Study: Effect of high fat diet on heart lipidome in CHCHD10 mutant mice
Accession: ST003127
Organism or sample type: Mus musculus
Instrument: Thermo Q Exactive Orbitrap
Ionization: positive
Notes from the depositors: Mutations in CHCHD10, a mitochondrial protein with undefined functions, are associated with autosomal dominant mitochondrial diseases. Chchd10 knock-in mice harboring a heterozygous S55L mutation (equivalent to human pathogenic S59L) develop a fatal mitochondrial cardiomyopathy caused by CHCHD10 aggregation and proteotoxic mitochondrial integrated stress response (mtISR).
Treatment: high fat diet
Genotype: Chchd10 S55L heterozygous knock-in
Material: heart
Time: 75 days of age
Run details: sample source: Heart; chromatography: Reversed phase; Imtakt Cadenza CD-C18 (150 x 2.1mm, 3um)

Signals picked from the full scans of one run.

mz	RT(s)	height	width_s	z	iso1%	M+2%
798.5631	826	5.1e5	37	1	59	-
793.4975	826	3.7e5	12	1	48	-
836.5203	827	4.0e5	12	1	56	16
880.5833	828	1.8e6	13	1	56	17
640.5138	828	4.0e5	25	1	46	-
645.4690	828	3.5e5	27	1	45	-
697.5242	830	7.1e5	13	1	43	11
675.5423	831	5.0e6	13	1	43	9
678.5056	832	1.0e6	16	1	42	10
826.5341	836	7.0e5	29	1	49	-
776.5782	836	6.4e5	13	1	41	12
666.5293	838	5.6e5	30	1	49	-
671.4852	838	3.8e5	30	1	48	-
773.5309	839	2.8e6	12	1	45	13
817.4947	839	1.5e6	12	1	49	-
755.5185	839	4.6e5	8	1	62	21
795.5128	840	4.9e6	12	1	44	12
790.5577	840	4.7e6	12	1	46	15
339.2886	840	2.9e6	12	1	24	2
337.2728	840	2.6e6	12	1	23	-
811.4833	840	6.7e5	12	1	45	15
902.4721	840	3.4e5	11	1	48	16
818.5881	840	3.2e5	12	1	54	24
762.5052	842	1.1e6	13	1	44	-
494.5650	842	3.4e5	13	1	34	-
610.4664	844	5.3e5	12	1	47	-
824.5794	844	3.9e5	21	1	48	-
705.5238	846	4.8e5	29	-	-	-
808.5108	848	2.4e6	13	1	51	14
653.4735	848	3.8e5	22	1	45	-
723.5385	849	3.6e6	13	1	40	11
776.5174	849	1.0e6	13	1	38	-
850.2495	849	5.4e5	11	1	69	66
953.5018	851	1.0e6	14	1	69	29
914.5206	851	7.3e5	9	1	45	-
728.5211	851	5.3e5	16	-	-	-
982.5092	851	3.5e5	13	-	-	-
920.5369	852	1.9e6	13	1	63	18
704.5205	852	1.3e6	28	-	-	-
989.5354	852	4.3e5	9	-	-	-
937.5260	853	4.6e6	14	1	59	25
853.0514	853	1.6e6	9	1	27	-
985.6755	853	8.5e5	12	1	62	-
889.6204	853	8.1e5	15	-	-	-
950.5231	853	5.2e5	10	-	-	-
932.4934	853	3.9e5	13	-	-	-
804.6086	853	3.8e5	10	-	-	-
849.5418	853	3.7e5	7	2	116	-
988.5256	853	3.4e5	12	-	-	-
705.5520	855	1.3e6	12	1	39	-
910.5060	855	9.7e5	13	1	50	58
768.5531	855	7.9e5	16	1	51	-
645.4099	855	6.7e5	21	-	-	-
832.6557	855	5.4e5	6	-	-	-
842.0589	855	4.0e5	12	-	-	-
434.7606	855	3.8e5	8	2	73	-
632.4943	855	3.6e5	29	-	-	-
834.5249	856	3.2e6	13	1	50	21
826.5922	856	9.5e5	34	-	-	-
874.6040	856	6.5e5	16	1	59	-
972.5059	856	5.6e5	13	1	61	-
1039.4806	856	3.1e5	13	-	-	-
629.4373	857	1.1e6	33	1	41	-
888.6204	857	1.1e6	16	-	-	-
856.5084	857	9.5e5	12	1	50	22
862.5435	857	5.0e5	13	-	-	-
670.5603	858	4.6e5	14	-	-	-
646.4150	858	3.3e5	30	-	-	-
625.4855	859	1.2e6	28	-	-	-
736.4896	859	9.6e5	9	1	28	-
819.5107	859	3.6e5	15	-	-	-
788.5557	859	3.2e5	7	-	-	-
651.4981	860	3.7e5	29	-	-	-
774.5635	862	6.2e5	11	-	-	-
859.5301	863	5.2e6	11	1	60	22
802.5341	863	1.9e6	21	1	52	-
903.4944	863	1.8e6	11	1	50	17
897.4836	863	1.1e6	12	1	54	23
818.5072	863	5.7e5	15	-	-	-
738.5051	866	1.4e6	12	1	51	14
812.5197	867	3.0e6	12	1	53	16
834.4968	867	3.4e5	7	-	-	-
652.5131	869	1.1e6	33	1	43	-
624.4820	870	3.1e6	29	-	-	-
827.5983	870	4.7e5	36	-	-	-
885.5465	871	5.2e6	12	1	53	16
782.5607	871	3.8e6	20	1	35	10
929.5103	871	1.7e6	14	1	60	19
802.5929	871	1.5e6	14	1	46	-
930.6034	871	5.0e5	12	1	57	-
607.4552	871	5.0e5	12	-	-	-
762.5054	872	5.1e6	12	1	47	14
923.4994	872	1.3e6	13	1	56	24
784.4860	872	1.1e6	12	1	56	17
840.5732	872	6.9e5	12	1	59	-
770.5105	872	5.7e5	11	1	43	-
826.5345	874	4.8e5	14	-	-	-
752.5182	876	2.4e6	12	1	45	-
768.4923	876	6.7e5	11	1	37	-
880.5830	877	2.1e6	12	1	60	23
834.6010	877	3.2e5	12	1	49	23
675.5154	878	6.1e5	17	1	43	14
837.4956	878	3.8e5	9	1	38	-
650.4977	880	6.6e5	31	-	-	-
429.3718	884	5.8e6	13	1	32	4
631.4894	884	7.2e5	22	1	47	-
784.5118	885	2.2e6	14	1	49	14
879.4934	885	6.5e5	11	1	64	-
647.4634	885	3.3e5	11	1	43	-
857.5147	886	2.7e6	11	1	51	-
835.5292	886	2.0e6	14	1	59	-
658.5089	886	4.6e5	34	1	24	-
575.5020	887	4.1e6	13	1	40	11
704.5212	887	2.4e6	13	1	39	12
814.5334	887	5.4e5	12	-	-	-
873.4826	887	4.6e5	8	1	35	-
788.5583	889	6.1e5	10	-	-	-
727.5751	889	4.6e5	11	1	34	-
673.4754	889	4.2e5	10	-	-	-
738.6462	889	3.3e5	8	-	-	-
886.5064	890	5.9e5	15	-	-	-
926.5242	890	4.8e5	12	-	-	-
965.5402	890	4.6e5	13	-	-	-
863.5090	890	4.3e5	9	1	51	-
826.0419	890	3.9e5	9	-	-	-
422.7608	890	3.6e5	14	-	-	-
1015.4829	890	3.5e5	14	-	-	-
928.5906	890	3.3e5	26	-	-	-
806.6305	891	3.3e6	13	1	48	-
806.6683	891	1.7e6	13	-	-	-
832.5100	891	7.5e5	15	1	43	-
686.1804	891	7.0e5	13	1	57	52
958.5025	891	3.3e5	7	-	-	-
864.6177	892	1.2e6	14	1	54	-
617.5130	892	1.0e6	24	-	-	-
817.5589	892	7.9e5	8	2	98	-
591.4964	892	7.4e5	25	1	44	-
948.5029	892	5.3e5	15	1	71	-
888.5099	892	4.3e5	15	-	-	-
913.5259	893	4.8e6	15	1	49	14
810.5258	893	3.4e6	10	1	49	-
829.0517	893	2.2e6	9	1	22	-
896.5348	893	1.8e6	14	1	51	-
850.6044	893	7.4e5	15	1	46	-
804.0436	893	4.6e5	10	-	-	-
862.5476	894	1.2e6	13	1	44	-
890.5209	894	5.9e5	13	1	57	-
887.5095	894	4.6e5	24	-	-	-
714.5055	894	4.5e5	12	-	-	-
961.6741	896	6.2e5	15	1	73	-
905.5054	896	6.0e5	12	1	65	-
825.5385	896	4.4e5	10	-	-	-
964.5239	896	3.8e5	8	-	-	-
866.6228	896	3.8e5	17	-	-	-
878.5724	897	5.1e6	13	1	57	-
601.5178	897	4.9e6	12	1	54	10
883.5291	897	2.9e6	12	1	52	-
899.5023	897	5.8e5	16	-	-	-
809.6813	897	3.6e5	16	-	-	-
818.5650	898	2.4e6	17	1	53	21
861.5447	898	2.3e6	14	-	-	-
841.5545	898	3.9e5	9	-	-	-
549.4868	898	3.6e5	8	-	-	-
939.5397	899	4.7e5	13	-	-	-
854.5641	900	4.4e6	13	1	55	-
657.5045	900	8.3e5	36	-	-	-
712.4891	900	3.9e5	9	1	67	-
680.5803	900	3.2e5	14	1	50	-
764.5568	901	2.3e6	13	1	48	20
802.5915	901	1.6e6	13	-	-	-
759.5627	901	1.5e6	24	-	-	-
870.5373	901	1.2e6	13	1	56	-
647.5023	901	6.2e5	12	1	49	-
778.5342	903	4.1e6	27	1	50	-
848.4563	903	3.3e5	14	-	-	-
794.5073	904	1.2e6	13	1	49	-
618.5155	904	5.6e5	23	1	16	-
802.5345	905	2.7e6	13	1	51	-
826.4758	905	2.5e6	12	1	49	-
464.4452	905	1.8e6	9	1	41	9
626.2137	905	9.9e5	18	1	57	46
504.4376	905	8.7e5	11	1	46	12
818.5078	905	7.9e5	13	1	52	-
482.4558	905	7.5e5	12	1	46	-
557.4557	905	4.1e5	12	-	-	-
721.5840	906	2.7e6	14	1	56	14
832.4827	906	2.0e6	13	1	55	16
692.5194	906	4.8e5	9	1	37	-
792.5153	907	2.1e6	13	1	46	-
814.4960	907	6.4e5	12	1	36	23
743.5658	907	5.1e5	12	1	47	-
696.5754	907	3.8e5	14	1	43	-
917.4600	907	3.6e5	13	1	60	-
796.5152	907	3.3e5	16	-	-	-
711.5395	908	4.9e6	12	1	44	11
366.3723	908	9.0e5	11	1	30	-
727.5128	908	8.1e5	12	1	58	16
673.5020	908	4.3e5	11	1	47	-
520.4118	908	3.2e5	11	1	44	-
643.4529	910	3.6e6	16	1	47	-
826.5934	910	1.6e6	22	1	52	-
760.5128	910	1.2e6	12	1	40	-
629.4742	910	6.8e5	11	1	40	-
679.5251	910	4.2e5	11	1	32	-
607.4918	911	1.1e6	13	1	42	11
652.5500	911	5.2e5	13	1	50	-
666.5298	912	3.3e6	15	1	46	15
659.4267	912	2.0e6	16	1	41	14
665.5149	912	8.6e5	38	-	-	-
365.2314	912	5.2e5	19	1	29	-
708.5754	912	3.2e5	12	-	-	-
669.4672	913	4.9e5	8	1	49	-
447.3460	913	4.2e5	8	1	30	-
887.5557	913	3.2e5	9	-	-	-
621.4707	914	1.8e6	17	1	44	8
760.4824	914	1.1e6	9	1	41	-
810.6012	914	9.0e5	14	1	58	-
746.5133	914	4.0e5	9	-	-	-
889.5259	915	4.1e6	17	1	51	19
824.5755	915	1.3e6	14	1	75	-
738.5401	917	1.2e6	12	1	42	-
905.5025	917	8.3e5	19	-	-	-
924.5031	917	5.2e5	19	-	-	-
814.5730	918	3.0e6	14	1	59	-
786.5280	918	1.4e6	10	-	-	-
388.3416	918	7.3e5	543	-	-	-
842.5913	918	3.5e5	5	-	-	-
782.6645	919	3.3e6	15	-	-	-
794.0556	919	1.1e6	13	-	-	-
841.6233	919	8.4e5	20	-	-	-
846.5976	919	8.2e5	12	-	-	-
801.5389	919	6.5e5	10	-	-	-
791.5734	919	6.0e5	17	-	-	-
867.5199	919	5.1e5	14	-	-	-
1195.3297	920	1.3e6	9	2	138	-
784.5130	920	1.1e6	14	-	-	-
941.5360	920	6.4e5	13	-	-	-
991.4846	920	4.3e5	14	-	-	-
822.5268	921	3.6e6	15	1	35	-
805.0497	921	3.4e6	10	1	20	-
872.5343	921	2.2e6	16	1	69	46
664.5133	921	1.7e6	31	-	-	-
569.5409	921	1.3e6	10	-	-	-
937.6760	921	1.3e6	13	1	42	-
787.5306	921	7.4e5	14	-	-	-
1184.3371	921	7.2e5	7	2	150	-
410.7607	921	6.4e5	6	-	-	-
851.5508	921	5.3e5	9	-	-	-
590.4841	921	4.0e5	10	-	-	-
852.5569	922	5.6e6	15	1	46	-
633.5081	922	1.4e6	24	1	48	-
793.5576	922	1.3e6	13	-	-	-
840.6218	922	1.1e6	21	-	-	-
866.5208	922	8.7e5	14	-	-	-
862.5527	922	6.2e5	16	1	82	-
718.5375	922	5.8e5	20	-	-	-
655.4470	922	4.1e5	13	-	-	-
868.5298	923	1.1e6	8	1	74	-
372.3185	923	1.0e6	510	-	-	-
802.0438	923	7.4e5	9	-	-	-
861.5435	923	6.6e5	15	-	-	-
902.5245	923	4.9e5	20	-	-	-
762.5071	925	1.7e6	12	1	53	-
782.6857	925	1.3e6	5	-	-	-
589.4806	925	7.9e5	17	-	-	-
991.6349	925	5.0e5	17	-	-	-
862.5083	927	5.6e5	12	-	-	-
724.6295	927	5.1e5	10	1	33	-
557.4557	927	4.0e5	9	-	-	-
760.5613	927	3.3e5	7	-	-	-
882.5981	928	3.8e6	14	1	57	19
715.5744	928	9.7e5	19	1	54	-
688.4889	928	7.0e5	13	1	52	-
838.5337	928	3.4e5	10	-	-	-
656.4939	928	3.1e5	14	-	-	-
673.5022	929	3.2e5	10	-	-	-
747.5160	930	5.0e6	12	1	44	13
668.5448	930	6.6e5	13	-	-	-
654.5665	930	4.0e5	25	-	-	-
696.5764	930	3.7e5	12	-	-	-
338.3410	930	3.2e5	27	-	-	-
785.4687	932	1.3e6	12	1	41	15
791.4786	932	1.2e6	10	1	51	12
591.4972	932	8.8e5	14	1	38	-
1167.7019	932	8.1e5	13	1	60	33
887.5596	932	5.0e5	14	1	52	-
757.5273	932	4.3e5	13	-	-	-
741.5514	933	2.2e6	15	1	37	11
720.4960	933	1.7e6	12	1	44	-
632.5273	933	1.0e6	20	1	41	-
627.5339	933	9.6e5	15	1	43	12
1046.6586	933	6.9e5	12	1	73	-
678.5665	933	5.6e5	16	1	64	-
1024.6753	933	4.1e5	11	1	69	-
904.5880	934	1.1e6	13	1	54	23
615.4978	934	8.1e5	17	1	50	-
655.4903	934	7.0e5	14	-	-	-
631.4895	934	6.2e5	11	1	48	-
553.3888	935	2.5e6	13	1	37	-
1197.7453	935	1.5e6	12	1	34	-
569.3628	935	8.2e5	15	1	39	-
692.5461	935	4.4e5	13	1	55	-
742.4761	935	4.1e5	9	1	41	-
313.2730	935	3.9e5	22	-	-	-
619.5155	935	3.4e5	16	-	-	-
601.5184	936	2.0e6	24	1	46	11
576.4663	936	1.6e6	16	1	37	7
613.5184	936	1.4e6	12	1	42	13
895.5297	936	9.2e5	12	1	61	17
909.5453	936	6.5e5	13	1	44	-
575.4443	936	5.8e5	16	-	-	-
589.4605	936	3.7e5	13	1	34	-
890.5736	937	1.6e6	13	1	52	15
788.5573	937	1.3e6	13	-	-	-
890.6531	937	6.5e5	13	1	45	-
569.3841	937	5.9e5	14	1	46	-
750.5047	937	4.9e5	13	1	44	-
585.3581	937	3.5e5	15	1	46	-
790.5604	939	1.4e6	13	1	57	-
795.5130	939	1.0e6	23	1	49	-
794.5669	940	5.9e6	18	1	51	16
814.5362	940	2.3e6	12	1	55	-
564.4284	940	1.6e6	15	1	32	-
618.5129	940	1.0e6	19	-	-	-
657.5052	940	8.7e5	15	1	49	-
1163.7392	940	7.0e5	13	1	69	34
592.4605	940	6.6e5	14	1	33	-
710.5922	940	6.4e5	12	1	48	17
650.5353	940	4.1e5	23	-	-	-
836.5143	940	4.0e5	9	1	69	-
816.5882	941	2.9e6	13	1	52	15
728.6030	941	1.2e6	14	1	52	14
789.5605	941	7.3e5	14	-	-	-
548.5396	941	5.3e5	15	-	-	-
680.5814	941	4.3e5	15	1	60	-
673.4768	941	3.3e5	11	1	37	-
714.5060	942	3.4e6	13	1	44	12
617.5133	942	1.3e6	14	-	-	-
810.5302	942	7.8e5	16	1	47	-
777.6112	942	5.5e5	12	1	48	20
809.4879	942	5.0e5	13	-	-	-
793.5085	943	7.8e5	14	-	-	-
736.4872	943	6.8e5	13	1	40	-
623.5026	943	6.2e5	12	1	31	-
802.4767	944	2.4e6	11	1	52	16
740.5579	944	2.3e6	13	-	-	-
799.5155	944	9.3e5	15	1	49	21
429.3719	944	5.7e5	25	1	37	-
777.5358	946	5.3e6	14	-	-	-
826.5940	946	1.8e6	17	1	47	20
754.5496	946	1.7e6	14	-	-	-
714.5410	946	3.4e5	10	1	55	-
778.5373	947	4.8e6	14	1	43	-
880.5808	947	3.6e5	16	1	69	-
813.4995	947	3.5e5	7	1	53	-
797.5283	948	3.1e6	12	1	51	-
776.5221	948	1.5e6	14	-	-	-
750.5624	948	6.9e5	10	1	42	-
652.5496	948	5.1e5	27	1	43	-
819.5093	948	4.5e5	7	-	-	-
339.2887	949	4.6e6	13	1	22	3
792.5742	949	3.1e6	12	1	49	-
775.5461	949	2.2e6	12	-	-	-
794.5090	949	9.4e5	12	-	-	-
800.5775	949	5.5e5	10	1	64	-
629.4748	949	3.4e5	8	1	58	-
870.5378	950	2.2e6	9	1	54	24
776.5550	950	1.9e6	12	-	-	-
820.5826	950	5.3e5	16	-	-	-
766.5719	951	1.6e6	10	1	59	-
812.5142	951	1.2e6	9	1	47	-
836.5392	951	1.0e6	14	1	57	-
607.4920	951	9.9e5	8	1	38	-
734.5760	951	9.1e5	9	1	42	-
832.5005	951	8.3e5	8	1	52	-
745.5846	951	6.6e5	10	-	-	-
939.5413	951	6.3e5	9	1	72	-
659.5225	951	4.8e5	8	1	42	-
865.6247	951	4.1e5	5	-	-	-
802.5908	951	3.7e5	10	-	-	-
589.4811	951	3.2e5	13	-	-	-
619.5302	953	5.1e5	6	1	47	-
652.5135	953	3.8e5	6	-	-	-
913.5241	954	2.5e6	7	1	61	29
738.5042	954	2.3e6	12	1	60	11
792.5441	954	8.4e5	9	-	-	-
611.5390	954	4.5e5	9	-	-	-
824.5752	954	4.1e5	5	-	-	-
896.5322	955	1.6e6	20	1	62	-
445.1194	956	3.2e6	13	-	-	-
961.6712	956	8.8e5	6	-	-	-
447.1162	956	8.4e5	13	-	-	-
829.0550	957	2.2e6	14	-	-	-
817.5591	957	1.8e6	13	-	-	-
462.1456	958	2.3e6	15	1	36	-
811.5902	960	4.1e6	14	-	-	-
601.5196	960	2.9e6	15	1	45	-
746.5143	960	9.8e5	9	-	-	-
429.0882	960	4.3e5	14	-	-	-
743.5642	961	2.9e6	13	-	-	-
